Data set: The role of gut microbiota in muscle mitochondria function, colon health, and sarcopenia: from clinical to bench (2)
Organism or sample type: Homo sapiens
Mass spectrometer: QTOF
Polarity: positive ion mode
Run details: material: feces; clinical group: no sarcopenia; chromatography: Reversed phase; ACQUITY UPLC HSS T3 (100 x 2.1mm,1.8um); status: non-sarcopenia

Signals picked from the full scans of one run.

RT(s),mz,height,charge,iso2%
207,211.1,4.8e2,-,-
207,307.2,4.7e2,-,-
207,335.2,3.9e2,-,-
207,184.1,9.5e2,-,-
207,237.2,8.8e2,-,-
207,340.2,7.1e2,-,-
207,342.2,2.3e2,-,-
208,293.1,1.8e3,-,-
208,178.0,1.2e3,-,-
208,249.1,6.2e2,-,-
208,271.1,4.8e2,-,-
208,355.2,2.8e2,-,-
208,255.1,2.7e2,-,-
208,565.3,1.5e3,-,-
208,125.1,2.5e2,-,-
209,181.0,1.2e3,-,-
209,257.0,9.8e2,-,-
209,278.2,4.9e2,-,-
209,245.2,1.4e3,-,-
209,359.2,4.0e2,-,-
209,132.0,3.4e2,-,-
210,361.2,7.6e2,-,-
210,165.1,5.7e2,-,-
210,81.1,4.8e2,-,-
210,362.2,3.1e2,-,-
210,209.1,1.5e3,-,-
210,283.1,1.2e3,-,-
210,191.1,6.8e2,-,-
210,322.2,4.4e2,-,-
211,541.3,1.1e3,-,-
211,281.1,7.6e2,-,-
211,311.1,4.2e2,-,-
211,336.2,3.2e2,-,-
211,293.1,3.1e2,-,-
211,283.1,9.7e2,-,-
211,128.0,8.3e2,-,-
211,350.2,7.8e2,-,-
211,221.1,5.0e2,-,-
211,262.2,4.7e2,-,-
211,149.1,3.6e2,-,-
211,323.2,3.6e2,-,-
211,119.1,3.5e2,-,-
212,181.1,1.6e3,-,-
212,230.0,1.5e3,-,-
212,170.1,1.3e3,-,-
212,210.1,1.3e3,-,-
212,174.1,1.0e3,-,-
212,163.1,9.1e2,-,-
212,106.5,6.3e2,-,-
212,93.1,5.3e2,-,-
212,366.2,3.4e2,-,-
212,250.2,3.0e2,-,-
212,304.2,2.3e2,-,-
212,295.1,5.7e2,-,-
212,79.1,5.0e2,-,-
212,91.1,4.0e2,-,-
212,77.0,3.7e2,-,-
213,153.1,1.1e3,-,-
213,95.0,5.7e2,-,-
213,344.3,5.6e2,-,-
213,139.1,3.1e2,-,-
213,193.1,1.1e3,-,-
213,181.1,8.0e2,-,-
213,211.1,5.5e2,-,-
213,199.1,4.2e2,-,-
213,107.1,4.0e2,-,-
213,339.2,3.8e2,-,-
213,339.1,3.3e2,-,-
213,133.1,3.2e2,-,-
213,84.1,2.9e2,-,-
214,231.1,1.3e3,-,-
214,135.1,9.5e2,-,-
214,251.1,9.3e2,-,-
214,281.1,5.7e2,-,-
214,124.1,5.4e2,-,-
214,151.1,4.5e2,-,-
214,253.1,1.1e3,-,-
214,253.1,1.1e3,-,-
214,141.1,8.3e2,-,-
214,81.1,7.3e2,-,-
214,213.1,5.9e2,-,-
214,95.1,5.8e2,-,-
214,274.0,5.5e2,-,-
214,113.1,5.1e2,-,-
214,107.1,3.1e2,-,-
214,213.1,3.0e2,-,-
214,313.2,2.7e2,-,-
215,205.0,1.7e3,-,-
215,359.1,1.5e3,-,-
215,301.2,1.3e3,-,-
215,197.1,6.9e2,-,-
215,309.1,5.2e2,-,-
215,224.1,4.3e2,-,-
215,377.2,3.2e2,-,-
215,67.1,3.1e2,-,-
215,57.0,2.6e2,-,-
215,279.2,1.7e3,1,-
215,609.3,1.4e3,1,-
215,240.1,1.3e3,-,-
215,259.1,7.2e2,-,-
215,261.2,6.3e2,-,-
215,271.1,5.8e2,-,-
215,283.2,5.3e2,-,-
215,141.1,4.7e2,-,-
215,123.1,4.5e2,-,-
215,109.1,4.1e2,-,-
216,269.2,1.6e3,1,-
216,282.2,6.3e2,-,-
216,353.2,4.8e2,-,-
216,69.1,4.2e2,-,-
216,257.1,3.4e2,-,-
216,81.1,5.4e2,-,-
216,223.1,5.1e2,-,-
216,353.2,4.8e2,-,-
216,224.1,3.8e2,-,-
216,355.2,3.5e2,-,-
216,111.0,3.1e2,-,-
216,299.2,2.6e2,-,-
217,453.3,1.4e3,-,-
217,401.3,6.9e2,-,-
217,354.2,5.7e2,-,-
217,332.2,5.6e2,-,-
217,256.1,3.5e2,-,-
217,342.2,3.3e2,-,-
217,475.3,8.4e2,-,-
217,263.1,3.6e2,-,-
217,193.1,3.3e2,-,-
218,585.3,7.5e2,-,-
218,363.1,5.9e2,-,-
218,271.2,5.5e2,-,-
218,868.4,5.3e2,-,-
218,216.2,4.5e2,-,-
218,266.1,4.0e2,-,-
218,227.2,3.5e2,-,-
218,284.2,3.2e2,-,-
218,297.2,2.9e2,-,-
218,320.2,4.5e2,-,-
218,173.0,4.0e2,-,-
218,846.4,3.9e2,-,-
219,366.2,5.0e2,-,-
219,319.7,4.3e2,-,-
219,155.1,2.8e2,-,-
219,182.1,1.7e3,-,-
219,110.1,1.1e3,-,-
219,638.3,4.6e2,-,-
220,164.1,1.3e3,-,-
220,241.1,6.3e2,-,-
220,125.1,4.4e2,-,-
220,345.1,1.5e3,-,-
220,281.1,9.9e2,-,-
220,80.1,4.2e2,-,-
221,323.2,1.5e3,-,-
221,254.1,1.0e3,-,-
221,339.2,5.2e2,-,-
221,82.1,4.5e2,-,-
222,653.3,1.3e3,1,-
222,268.1,3.4e2,-,-
222,160.0,2.6e2,-,-
222,225.1,1.3e3,-,-
222,211.1,1.1e3,-,-
222,335.2,8.7e2,-,-
222,243.1,5.0e2,-,-
222,416.2,4.1e2,-,-
222,97.1,3.9e2,-,-
222,317.1,3.8e2,-,-
222,255.1,3.5e2,-,-
222,125.1,3.4e2,-,-
222,350.2,3.3e2,-,-
223,181.1,1.2e3,-,-
223,179.1,7.8e2,-,-
223,339.2,5.8e2,-,-
223,373.2,5.7e2,-,-
223,343.2,3.9e2,-,-
223,208.1,3.9e2,-,-
223,83.1,5.1e2,-,-
223,127.1,4.2e2,-,-
223,139.1,4.1e2,-,-
223,245.2,3.9e2,-,-
223,55.1,3.6e2,-,-
223,347.2,3.4e2,-,-
223,263.0,3.2e2,-,-
224,361.2,5.9e2,-,-
224,97.1,3.1e2,-,-
224,133.1,3.0e2,-,-
224,270.2,1.3e3,-,-
224,127.1,9.5e2,-,-
224,629.3,6.3e2,-,-
224,196.1,4.4e2,-,-
224,293.1,4.0e2,-,-
224,395.2,4.0e2,-,-
224,111.1,2.5e2,-,-
225,98.1,1.1e3,-,-
225,81.1,5.9e2,-,-
225,193.1,5.0e2,-,-
225,281.1,7.6e2,-,-
225,367.2,3.3e2,-,-
226,296.2,1.1e3,-,-
226,239.1,8.5e2,-,-
226,237.1,8.4e2,-,-
226,740.3,7.7e2,-,-
226,109.1,4.9e2,-,-
226,283.1,4.5e2,-,-
226,321.2,4.1e2,-,-
226,353.2,4.0e2,-,-
226,210.1,1.5e3,-,-
226,126.1,1.3e3,-,-
226,221.1,7.5e2,-,-
226,213.0,7.3e2,-,-
226,310.2,3.5e2,-,-
226,107.1,3.5e2,-,-
226,107.1,3.0e2,-,-
226,169.1,2.9e2,-,-
227,194.1,6.6e2,-,-
227,295.2,5.4e2,-,-
227,267.2,4.4e2,-,-
227,67.1,3.1e2,-,-
227,692.4,1.7e3,1,-
227,167.1,1.0e3,-,-
227,697.4,8.6e2,-,-
227,155.1,5.5e2,-,-
227,225.1,5.1e2,-,-
227,137.1,2.9e2,-,-
228,226.1,1.6e3,-,-
228,266.1,1.3e3,-,-
228,355.2,1.1e3,1,-
228,377.2,9.0e2,-,-
228,339.2,6.1e2,-,-
228,475.3,4.7e2,-,-
228,123.1,3.4e2,-,-
228,151.1,3.1e2,-,-
228,249.1,6.8e2,-,-
228,453.3,5.3e2,-,-
228,554.2,4.7e2,-,-
229,285.1,3.0e2,-,-
229,163.1,3.0e2,-,-
229,177.9,2.6e2,-,-
229,339.2,4.7e2,-,-
229,279.2,4.5e2,-,-
229,195.1,3.1e2,-,-
229,199.1,3.1e2,-,-
230,290.2,1.1e3,-,-
230,312.2,1.0e3,-,-
230,162.1,6.9e2,-,-
230,295.1,5.9e2,-,-
230,127.1,3.3e2,-,-
230,71.0,3.3e2,-,-
230,71.0,2.8e2,-,-
230,341.2,8.8e2,-,-
230,223.1,8.2e2,-,-
230,363.2,6.4e2,-,-
230,105.0,3.7e2,-,-
230,381.2,3.3e2,-,-
230,271.2,3.0e2,-,-
230,172.1,5.7e2,-,-
230,183.1,4.8e2,-,-
230,299.1,4.1e2,-,-
230,94.0,4.0e2,-,-
231,204.1,1.4e3,-,-
231,196.1,1.4e3,-,-
231,281.2,5.6e2,-,-
231,295.1,5.4e2,-,-
231,385.2,4.9e2,-,-
231,205.1,4.2e2,-,-
231,85.1,3.6e2,-,-
231,81.1,5.7e2,-,-
231,126.1,4.0e2,-,-
231,275.1,4.0e2,-,-
231,263.1,4.0e2,-,-
232,736.4,1.4e3,-,-
232,339.2,1.1e3,-,-
232,431.3,5.7e2,-,-
232,323.2,4.0e2,-,-
232,134.1,1.6e3,-,-
232,350.2,6.8e2,-,-
232,741.4,6.5e2,-,-
232,232.0,5.5e2,-,-
232,307.1,4.0e2,-,-
233,214.1,5.9e2,-,-
233,268.1,4.3e2,-,-
233,297.1,3.6e2,-,-
233,107.1,3.1e2,-,-
233,127.1,2.9e2,-,-
233,77.0,2.5e2,-,-
233,128.1,1.5e3,-,-
233,491.2,1.2e3,-,-
233,378.2,5.7e2,-,-
233,566.4,5.3e2,-,-
233,274.2,3.9e2,-,-
233,199.1,2.9e2,-,-
233,367.2,2.6e2,-,-
234,430.2,1.8e3,-,-
234,403.2,1.7e3,-,-
234,273.1,1.1e3,-,-
234,329.1,6.5e2,-,-
234,472.2,4.6e2,-,-
234,402.3,4.3e2,-,-
234,296.1,3.1e2,-,-
234,307.2,1.2e3,-,-
234,701.4,1.1e3,-,-
234,202.1,4.6e2,-,-
234,595.3,4.1e2,-,-
235,160.0,3.0e2,-,-
235,214.1,6.2e2,-,-
235,625.3,4.3e2,-,-
235,323.2,3.9e2,-,-
235,125.1,3.8e2,-,-
235,265.1,3.3e2,-,-
236,404.2,1.4e3,1,-
236,196.1,9.9e2,-,-
236,93.1,3.2e2,-,-
236,353.2,2.9e2,-,-
236,257.0,9.7e2,-,-
236,70.0,3.3e2,-,-
236,384.2,3.0e2,-,-
237,391.2,1.7e3,1,-
237,663.4,1.3e3,1,-
237,292.2,1.2e3,-,-
237,780.5,7.1e2,-,-
237,477.3,6.3e2,-,-
237,365.2,3.3e2,-,-
237,407.2,3.2e2,-,-
237,200.1,6.9e2,-,-
237,81.1,6.0e2,-,-
237,258.1,4.5e2,-,-
237,170.1,3.3e2,-,-
238,380.2,6.4e2,-,-
238,247.1,5.9e2,-,-
238,361.2,3.7e2,-,-
238,327.2,3.7e2,-,-
238,97.1,3.4e2,-,-
238,263.1,3.2e2,-,-
238,155.1,3.1e2,-,-
238,182.1,1.3e3,-,-
238,415.3,7.6e2,-,-
238,369.2,5.9e2,-,-
238,125.1,4.0e2,-,-
238,127.1,3.5e2,-,-
238,137.1,2.9e2,-,-
238,187.1,2.9e2,-,-
239,353.2,1.5e3,-,-
239,385.2,3.3e2,-,-
239,126.1,1.7e3,-,-
239,649.3,9.5e2,1,-
239,745.4,6.4e2,-,-
239,83.1,5.3e2,-,-
239,220.2,5.0e2,-,-
239,351.2,3.8e2,-,-
239,379.2,3.0e2,-,-
240,363.1,1.7e3,1,-
240,136.1,1.1e3,-,-
240,226.1,8.1e2,-,-
240,202.0,6.2e2,-,-
240,405.2,6.0e2,-,-
240,685.3,5.0e2,-,-
240,323.2,4.3e2,-,-
240,679.4,3.3e2,-,-
240,152.1,3.0e2,-,-
240,329.1,9.2e2,-,-
240,210.1,3.9e2,-,-
240,55.1,3.7e2,-,-
240,520.3,3.3e2,-,-
241,237.1,4.8e2,-,-
241,371.2,9.0e2,-,-
241,81.1,6.0e2,-,-
241,393.1,5.2e2,-,-
241,197.1,5.2e2,-,-
241,225.1,4.4e2,-,-
241,141.1,2.5e2,-,-
242,349.2,1.5e3,-,-
242,230.1,1.2e3,-,-
242,321.2,7.5e2,-,-
242,824.5,4.9e2,-,-
242,94.0,3.7e2,-,-
242,288.2,2.8e2,-,-
242,353.2,1.7e3,-,-
242,367.2,1.2e3,-,-
242,273.2,8.7e2,-,-
242,297.2,6.3e2,-,-
242,255.2,5.1e2,-,-
242,310.2,2.6e2,-,-
243,597.3,7.2e2,-,-
243,411.2,2.8e2,-,-
243,181.1,8.3e2,-,-
243,223.1,7.6e2,-,-
243,295.2,7.4e2,-,-
243,413.2,6.2e2,-,-
243,350.2,4.1e2,-,-
243,581.4,3.7e2,-,-
243,564.8,3.5e2,-,-
243,343.2,3.4e2,-,-
243,283.2,3.1e2,-,-
244,244.0,1.0e3,-,-
244,784.5,1.0e3,-,-
244,401.3,5.2e2,-,-
244,265.1,3.3e2,-,-
244,206.1,1.2e3,-,-
244,309.2,1.2e3,-,-
244,339.2,9.2e2,1,-
244,222.1,5.5e2,-,-
244,123.1,4.5e2,-,-
